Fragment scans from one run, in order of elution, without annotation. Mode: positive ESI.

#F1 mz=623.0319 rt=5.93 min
m/z 540.0053  1000; 623.0317  976; 477.9884  393; 558.0159  331; 475.9931  238; 393.9709  195; 455.9865  179; 415.9728  142; 331.9528  136; 413.9757  133; 541.0061  129; 351.9591  91; 289.9435  63; 457.9796  62; 274.9304  45; 291.9392  45; 329.9564  44; 269.9373  43; 395.9648  41; 478.9866  40; 287.9475  39; 353.9533  39; 125.9916  39; 290.9250  38

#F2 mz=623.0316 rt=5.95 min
m/z 540.0073  1000; 623.0334  989; 477.9902  396; 558.0187  334; 393.9709  234; 475.9941  232; 455.9881  163; 415.9721  144; 413.9773  141; 541.0108  138; 331.9544  131; 351.9605  77; 289.9454  66; 457.9801  59; 287.9475  58; 269.9381  55; 353.9541  54; 395.9662  49; 333.9524  41; 291.9427  41; 391.9719  41; 290.9273  41; 559.0253  39; 373.9641  39; 478.9925  38; 329.9583  38; 292.9240  36

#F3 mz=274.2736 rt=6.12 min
m/z 274.2731  1000; 256.2611  164; 184.0762  93; 106.0860  74; 102.0912  38; 257.2690  36; 230.2458  32; 202.0900  19; 156.0794  19; 203.0900  11; 212.0919  10; 163.0566  9; 148.9759  9; 219.0770  9; 258.2633  9; 212.2349  9; 117.0677  9; 228.1063  8; 100.0785  8; 196.1441  8; 144.0787  8; 188.0689  8; 183.0821  7

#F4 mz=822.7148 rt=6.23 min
m/z 274.0929  1000; 292.1035  323; 383.2279  242; 204.0884  219; 186.0763  210; 197.0408  169; 627.3564  160; 229.1548  126; 344.1865  111; 275.0881  110; 790.4120  101; 167.0336  84; 198.0438  71; 728.3792  60; 495.1740  59; 256.0827  59; 366.1330  59; 138.0540  57; 385.2383  54; 547.1783  53; 276.0995  52; 628.3469  50; 629.3468  50; 215.1413  49; 660.8778  49; 399.1569  49; 126.0536  48; 214.0674  47; 360.1908  47; 123.0839  46; 211.1479  46; 140.0704  45; 395.2251  45; 470.2162  44; 182.0481  43; 201.1189  43

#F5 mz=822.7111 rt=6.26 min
m/z 274.0917  1000; 383.2297  256; 292.1007  224; 229.1560  213; 275.0934  191; 204.0858  168; 167.0362  157; 627.3596  127; 230.1130  82; 197.0415  80; 728.4083  80; 186.0772  77; 628.3383  75; 244.1399  74; 232.0858  63; 121.0267  61; 184.0591  58; 214.0709  57; 790.4333  56; 151.0435  54; 495.1931  54; 293.1075  53; 246.1131  53; 545.2142  47; 274.0464  47; 819.3582  46; 276.1069  46; 230.1535  45; 459.2394  45; 792.3836  45; 176.0609  44; 650.3286  44; 178.0480  43; 198.0486  42; 138.0576  41; 184.1044  41

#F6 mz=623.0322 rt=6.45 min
m/z 540.0054  1000; 623.0315  885; 477.9904  414; 558.0157  330; 393.9706  254; 475.9926  238; 455.9860  179; 413.9762  156; 415.9703  131; 331.9538  119; 541.0082  119; 289.9420  78; 457.9816  75; 351.9603  74; 353.9561  57; 287.9467  55; 329.9592  51; 395.9637  50; 478.9868  48; 373.9641  47; 125.9915  45; 333.9485  42; 291.9388  40; 269.9352  39; 494.0042  38; 288.9312  37; 290.9299  37; 602.0234  35

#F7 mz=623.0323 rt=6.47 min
m/z 540.0061  1000; 623.0319  967; 477.9899  402; 558.0168  345; 393.9712  246; 475.9945  212; 455.9875  205; 413.9763  156; 415.9745  154; 331.9545  125; 541.0102  119; 351.9623  76; 289.9437  65; 457.9836  59; 395.9667  53; 287.9474  51; 353.9538  51; 478.9874  51; 290.9250  46; 333.9493  43; 559.0200  43; 373.9642  43; 291.9362  39; 329.9567  38; 269.9370  37

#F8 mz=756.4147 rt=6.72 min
m/z 176.0378  1000; 490.1619  710; 247.0761  632; 201.1244  570; 264.1004  393; 229.1180  352; 375.1339  338; 284.1581  268; 200.1042  254; 603.2455  216; 357.1240  212; 219.0798  207; 199.1815  183; 385.2076  182; 491.1625  176; 286.1422  149; 244.0938  148; 129.1016  147; 315.1273  147; 311.1348  136; 472.1442  135; 347.1413  132; 342.2000  117; 246.0910  114; 147.1145  114; 473.1373  111; 215.1383  110; 426.1585  110; 293.1230  108; 298.1073  108; 358.1259  105; 178.0342  94; 408.1534  89; 229.0647  84; 575.2548  83; 159.0889  83

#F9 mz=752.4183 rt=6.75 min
m/z 176.0374  1000; 247.0742  879; 490.1601  693; 286.1385  588; 264.1007  513; 244.0923  471; 229.1179  469; 375.1327  463; 201.1214  453; 344.1801  431; 187.1415  323; 270.1484  301; 473.1342  300; 219.0789  264; 284.1614  243; 200.1050  239; 357.1230  229; 603.2505  229; 583.3313  226; 357.1747  220; 230.1466  213; 585.2341  194; 472.1504  192; 315.1236  188; 159.0902  187; 227.0996  182; 584.3214  179; 358.1809  170; 229.0630  166; 183.1160  164; 426.1645  161; 491.1646  157; 408.1432  149; 385.2104  147; 311.1285  141; 230.1206  139

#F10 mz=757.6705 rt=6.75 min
m/z 176.0376  1000; 490.1601  909; 247.0745  752; 264.1024  544; 201.1234  470; 229.1186  425; 219.0795  379; 244.0945  332; 200.1026  307; 286.1407  304; 357.1219  293; 375.1372  292; 129.1019  286; 603.2424  285; 199.1819  274; 472.1479  273; 315.1284  260; 473.1407  243; 284.1600  236; 248.0760  189; 275.2067  165; 187.1431  160; 585.2310  156; 342.2028  150; 385.2065  140; 491.1561  140; 229.0667  140; 376.1340  137; 189.0882  134; 357.1774  130; 246.0909  125; 523.3197  124; 376.2554  121; 148.0430  115; 173.1275  103; 191.0834  102

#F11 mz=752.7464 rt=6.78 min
m/z 176.0370  1000; 490.1597  726; 201.1216  475; 247.0734  472; 229.1161  401; 200.1019  399; 219.0803  373; 315.1276  325; 264.1000  323; 344.1795  319; 472.1525  292; 129.1011  280; 357.1221  275; 491.1661  255; 199.1796  233; 603.2457  223; 286.1409  208; 357.1772  176; 375.1370  172; 244.0920  167; 284.1554  161; 426.1592  161; 275.2093  148; 159.0898  147; 523.3314  139; 246.0889  137; 583.3260  132; 229.0646  130; 342.2072  126; 298.1354  125; 376.2546  125; 408.1477  124; 474.2199  117; 428.2277  109; 229.1575  107; 622.0276  107

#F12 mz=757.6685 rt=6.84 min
m/z 247.0744  1000; 176.0371  888; 201.1215  799; 490.1622  756; 264.1009  656; 229.1183  563; 219.0806  453; 200.1034  421; 375.1323  416; 129.1012  387; 472.1494  309; 286.1360  304; 491.1647  281; 473.1385  280; 244.0918  273; 603.2392  267; 284.1581  245; 189.0880  209; 357.1756  193; 199.1790  169; 159.0938  162; 340.1508  155; 315.1260  152; 575.2507  147; 183.0749  138; 227.0677  137; 243.1460  136; 229.0626  136; 409.1390  130; 483.2906  124; 329.1875  121; 311.1328  120; 155.0803  118; 246.0897  118; 187.1412  109; 202.1279  108

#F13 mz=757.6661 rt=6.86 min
m/z 176.0372  1000; 247.0748  898; 490.1606  757; 201.1240  485; 375.1325  444; 229.1177  421; 219.0817  394; 244.0916  356; 264.1024  339; 286.1394  318; 357.1226  307; 199.1823  253; 315.1303  238; 129.1019  237; 357.1772  228; 385.2033  208; 472.1462  201; 473.1376  201; 491.1593  196; 200.0997  179; 284.1682  167; 147.1149  153; 215.1383  151; 575.2432  138; 187.1426  137; 243.1435  137; 229.0633  130; 342.1993  126; 426.1583  121; 227.1728  120; 603.2405  119; 148.0437  113; 246.0851  111; 302.1725  109; 409.1367  109; 298.1068  107

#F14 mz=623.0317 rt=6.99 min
m/z 540.0063  1000; 623.0320  834; 477.9897  367; 558.0180  306; 393.9711  209; 475.9940  201; 455.9878  184; 413.9768  139; 415.9720  133; 331.9545  108; 541.0100  106; 289.9433  71; 351.9612  69; 457.9822  56; 329.9556  46; 353.9558  43; 290.9263  40; 395.9702  39; 309.9528  39; 287.9503  37; 333.9499  36; 269.9378  35; 373.9650  33; 291.9380  32

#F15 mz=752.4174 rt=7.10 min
m/z 231.0799  1000; 474.1641  809; 201.1232  729; 244.0930  536; 248.1046  341; 284.1605  340; 344.1797  309; 359.1354  301; 129.1015  299; 357.1796  295; 229.1176  284; 456.1473  281; 315.1297  276; 298.1044  264; 286.1378  262; 187.1442  229; 200.1032  224; 189.0853  212; 457.1386  203; 247.0757  190; 587.2527  190; 227.1746  172; 230.0947  168; 147.1121  167; 199.1751  165; 341.1252  160; 376.2624  148; 232.0795  144; 227.0635  143; 523.3218  137; 226.0864  134; 569.2322  126; 183.1135  125; 298.1400  120; 483.2989  119; 473.1261  117

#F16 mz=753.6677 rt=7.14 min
m/z 231.0804  1000; 474.1635  776; 201.1246  673; 229.1175  491; 456.1573  482; 457.1449  467; 248.1069  465; 200.1040  430; 298.1028  395; 315.1304  390; 587.2552  379; 244.0924  368; 284.1625  322; 176.0372  318; 344.1821  317; 359.1425  288; 341.1304  273; 129.1016  266; 475.1695  253; 286.1365  234; 376.2575  218; 247.0775  210; 199.1755  196; 189.0926  194; 559.2629  188; 230.1186  187; 203.0816  180; 357.1799  176; 342.1969  160; 490.1601  154; 385.2094  150; 249.1102  143; 202.1250  139; 245.0964  136; 425.2350  135; 264.1044  134

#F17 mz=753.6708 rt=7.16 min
m/z 474.1633  1000; 231.0795  972; 201.1235  756; 229.1165  603; 244.0920  513; 248.1053  497; 456.1571  490; 284.1584  384; 359.1408  379; 341.1282  321; 315.1275  319; 587.2460  291; 286.1384  280; 344.1751  275; 275.2108  266; 298.1021  263; 129.1014  258; 200.0974  258; 199.1808  232; 176.0368  230; 457.1476  230; 490.1621  222; 357.1739  216; 230.1174  210; 227.1767  208; 215.1356  202; 475.1634  196; 342.2025  196; 385.2043  188; 270.1482  181; 228.1700  176; 187.1404  172; 302.1708  151; 473.1386  136; 104.0528  128; 551.2867  125

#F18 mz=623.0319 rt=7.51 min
m/z 540.0076  1000; 623.0334  916; 477.9901  393; 558.0190  330; 475.9959  249; 393.9719  227; 455.9886  170; 413.9786  154; 331.9560  134; 415.9729  118; 541.0106  117; 351.9597  98; 289.9431  88; 457.9852  69; 329.9596  54; 478.9821  51; 353.9554  50; 287.9492  49; 333.9483  49; 395.9711  47; 125.9922  45; 290.9290  44; 269.9392  43; 559.0235  42; 373.9641  39; 311.9490  37; 476.9931  36; 371.9715  34

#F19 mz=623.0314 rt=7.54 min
m/z 623.0300  1000; 540.0059  931; 477.9889  375; 558.0152  304; 393.9696  217; 475.9910  207; 455.9857  192; 415.9718  139; 331.9538  135; 413.9757  124; 541.0060  99; 351.9599  83; 289.9396  68; 457.9833  66; 353.9568  56; 478.9907  48; 290.9275  45; 559.0217  43; 287.9511  42; 269.9370  41; 395.9648  40; 291.9372  39; 333.9499  38; 309.9524  37

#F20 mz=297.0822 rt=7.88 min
m/z 283.0304  1000; 266.9986  424; 225.0415  294; 284.0312  283; 281.0498  248; 265.0202  185; 285.0273  164; 268.0018  95; 227.0254  93; 282.0529  88; 226.0454  66; 248.9873  63; 268.9948  57; 266.0181  34

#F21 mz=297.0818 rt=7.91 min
m/z 283.0306  1000; 266.9989  493; 225.0425  239; 284.0330  213; 281.0514  200; 285.0242  113; 268.0048  106; 265.0175  90; 248.9935  85; 247.0149  81; 266.0215  79; 227.0233  55; 207.0310  53; 268.9930  44; 286.0190  40; 226.0436  34

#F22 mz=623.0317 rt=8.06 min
m/z 540.0052  1000; 623.0319  924; 477.9901  386; 558.0167  350; 475.9946  237; 455.9865  221; 393.9708  179; 415.9726  149; 413.9754  145; 541.0070  122; 331.9543  107; 289.9436  72; 351.9594  70; 478.9851  55; 269.9378  47; 395.9680  46; 353.9558  43; 411.9792  42; 291.9389  41; 559.0168  41; 329.9568  39; 309.9512  38; 290.9286  38; 333.9489  37; 349.9615  36

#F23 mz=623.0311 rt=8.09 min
m/z 540.0047  1000; 623.0298  994; 477.9891  443; 558.0153  335; 455.9863  255; 393.9696  237; 475.9921  236; 415.9704  157; 413.9763  136; 331.9541  135; 541.0081  133; 351.9606  99; 289.9421  71; 457.9846  70; 353.9550  62; 269.9370  52; 395.9629  52; 478.9849  50; 287.9478  48; 391.9740  47; 333.9453  41; 329.9579  40; 125.9919  39; 349.9638  37; 373.9646  35; 559.0142  35

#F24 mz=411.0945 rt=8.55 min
m/z 411.0940  1000; 227.0408  252; 226.0453  142; 225.0449  137; 301.0642  105; 228.0413  96; 283.0511  78; 167.0700  65; 224.0674  57; 207.0342  53; 302.0617  52; 139.0843  46; 143.0484  42; 175.1092  42; 200.9782  42; 195.1077  41

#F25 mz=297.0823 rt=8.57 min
m/z 283.0324  1000; 266.9978  589; 284.0327  245; 281.0511  237; 225.0471  231; 285.0284  166; 267.9986  142; 248.9914  113; 268.9944  103; 265.0242  97; 282.0500  83; 221.1913  74; 226.0443  67; 222.1649  54; 229.0017  52; 123.0853  51; 279.2344  51; 247.0217  49; 123.0437  43; 223.0337  43; 250.0467  39

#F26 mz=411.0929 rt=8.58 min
m/z 411.0938  1000; 227.0387  126; 225.0394  121; 121.0379  88; 157.0191  78; 225.0655  78; 302.0581  78; 169.0610  74; 291.1663  70; 192.1106  62; 126.0909  61; 253.1642  60; 257.1498  60; 151.0357  60; 208.0670  60; 224.1693  60; 218.0206  55; 371.1492  55

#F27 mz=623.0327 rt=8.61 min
m/z 540.0084  1000; 623.0346  910; 477.9901  373; 558.0190  316; 393.9709  245; 475.9936  223; 455.9878  180; 415.9731  133; 331.9525  128; 541.0086  117; 413.9764  116; 351.9588  89; 289.9428  75; 457.9850  59; 353.9550  55; 287.9431  54; 395.9679  51; 290.9258  48; 352.9449  47; 371.9650  43; 269.9354  41; 125.9914  38; 349.9634  38; 478.9833  37; 329.9571  36; 333.9467  35; 311.9467  35; 373.9630  35; 247.9308  35; 309.9498  33; 559.0258  33

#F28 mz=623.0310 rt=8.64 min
m/z 623.0303  1000; 540.0056  992; 477.9882  372; 558.0166  348; 393.9702  218; 475.9928  208; 455.9861  179; 541.0085  150; 415.9716  139; 413.9772  132; 331.9531  116; 289.9410  100; 457.9823  81; 351.9590  67; 269.9371  60; 373.9633  59; 353.9561  51; 349.9627  49; 395.9646  49; 290.9283  47; 291.9395  45; 329.9587  42; 559.0237  41; 478.9851  41; 125.9910  37; 352.9453  35; 311.9450  35

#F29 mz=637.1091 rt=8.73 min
m/z 637.1088  1000; 225.0428  90; 311.1642  71; 635.4068  57; 369.9842  54; 362.1269  53; 488.2191  51; 311.0556  51; 168.0347  50; 174.0527  50; 360.0226  50; 162.0542  49

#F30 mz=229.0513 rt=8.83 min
m/z 183.0915  1000; 148.0876  255; 184.0916  177; 124.0910  119; 189.1141  93; 170.0586  87; 172.0896  85; 124.0755  71; 107.0632  66; 156.0456  56; 149.0809  53

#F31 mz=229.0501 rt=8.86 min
m/z 183.0916  1000; 148.0880  170; 161.0885  132; 184.0943  130; 107.0594  96; 189.1153  94; 149.0694  92; 156.0888  67; 125.0698  66; 163.9472  65; 124.0854  58; 130.9639  56; 188.0815  56; 141.1014  56; 195.0522  54; 160.0858  53; 202.1354  52; 170.0580  51

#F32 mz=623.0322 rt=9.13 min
m/z 540.0063  1000; 623.0325  924; 477.9892  365; 558.0162  318; 475.9935  256; 393.9699  210; 455.9880  197; 415.9716  128; 413.9767  119; 541.0094  115; 331.9537  115; 351.9590  85; 289.9445  69; 457.9860  68; 373.9630  62; 290.9280  51; 333.9540  48; 478.9870  45; 287.9492  43; 291.9393  42; 559.0207  35; 329.9603  35; 269.9377  35; 395.9657  34; 309.9546  33

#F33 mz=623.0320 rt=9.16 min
m/z 540.0039  1000; 623.0287  992; 477.9876  394; 558.0118  292; 475.9903  224; 393.9674  202; 455.9867  178; 415.9696  143; 413.9747  116; 541.0084  116; 331.9512  100; 351.9588  74; 289.9423  69; 457.9792  51; 478.9827  50; 290.9293  47; 287.9477  46; 353.9532  43; 333.9479  40; 411.9807  40; 125.9890  40; 269.9352  40; 373.9636  39; 291.9358  37; 559.0162  36; 329.9566  36

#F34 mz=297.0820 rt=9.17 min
m/z 283.0313  1000; 267.0005  479; 225.0439  256; 284.0326  239; 281.0494  224; 285.0280  171; 265.0116  112; 248.9856  96; 267.9970  80; 226.0423  76; 295.1499  73; 208.0864  71; 252.1226  71; 217.0499  67; 282.0523  66; 227.0271  64; 207.0279  62; 266.0152  61; 193.1312  61; 269.0031  61; 173.0949  56; 295.1911  55; 139.0655  55; 189.1002  52; 125.0732  51; 164.9980  49; 124.0887  48; 129.0712  48; 221.1889  47; 170.1896  47

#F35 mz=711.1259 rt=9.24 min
m/z 711.1263  1000; 359.0298  105; 356.0697  83; 355.0688  74; 417.0379  69; 361.0278  67; 357.0757  59; 225.0608  50; 422.0014  50; 708.4932  48; 267.0050  46; 359.1706  43; 228.0237  42; 708.5889  40; 244.1384  38; 351.1930  36; 420.9939  33; 346.9750  32; 360.0437  32; 164.0061  29; 305.0140  29; 322.0765  29; 345.9738  29; 461.3882  29; 709.3605  29; 199.0823  29; 132.9915  28

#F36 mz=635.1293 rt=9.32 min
m/z 635.1301  1000; 299.0582  135; 223.0688  124; 301.0579  106; 357.0688  99; 225.0607  92; 300.0652  86; 233.1307  62; 224.0630  55; 376.1062  50; 227.0392  45; 302.0600  44; 286.0067  43; 299.2556  40; 633.3109  39; 361.0263  38; 119.1178  35; 633.4037  34; 120.0823  33; 285.0153  33; 358.0676  33; 341.3080  32; 174.0383  31; 372.0975  31; 125.9357  31; 355.0691  30; 248.1445  30; 297.1855  30; 632.5071  29

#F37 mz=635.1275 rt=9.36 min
m/z 635.1320  1000; 225.0657  91; 355.0676  85; 224.0670  80; 226.0718  77; 123.1187  75; 357.0738  74; 371.1668  74; 358.0714  70; 181.0807  68; 223.0632  67; 299.0599  52; 227.0432  49; 183.1576  49; 201.1273  48; 96.0489  43; 323.2604  43; 348.2168  42; 301.0620  42; 288.0035  41; 156.1012  40; 174.1589  40; 315.0346  40; 226.0479  39; 195.0657  39; 225.0418  38; 193.0798  38; 633.1675  38; 244.9304  37; 327.2458  37

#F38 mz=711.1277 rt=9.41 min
m/z 711.1307  1000; 344.0220  54; 355.0744  52; 361.0201  43; 300.0580  36; 344.9849  35; 360.0327  35; 417.0327  35; 708.4984  32; 283.1771  32; 167.0616  31; 359.0445  30; 343.0215  30; 299.0570  29; 308.1245  29; 283.0254  28; 301.0587  28; 335.2214  27; 197.0753  27; 693.1144  27; 154.9845  26; 441.1274  26; 577.5283  26; 358.0472  25

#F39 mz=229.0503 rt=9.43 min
m/z 183.0903  1000; 148.0850  308; 184.0948  233; 189.1116  132; 146.0605  118; 142.0652  84; 168.0699  74; 186.1331  58; 149.0727  55; 116.0613  52; 95.0903  46; 119.0867  45; 125.0950  45; 201.0553  45; 100.0777  42; 186.0683  42; 115.0488  40; 147.0669  40; 188.1224  40; 181.1042  40; 212.9691  40

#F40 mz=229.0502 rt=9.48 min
m/z 183.0915  1000; 184.0946  279; 148.0871  155; 124.0832  136; 149.0734  87; 183.0539  73; 172.0886  72; 187.1052  67; 115.0572  57; 146.0556  55; 139.1179  49; 227.0902  49; 108.0747  47; 174.0970  43; 170.0578  42

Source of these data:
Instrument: maXis
Method: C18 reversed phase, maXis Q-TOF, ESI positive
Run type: blank
Study: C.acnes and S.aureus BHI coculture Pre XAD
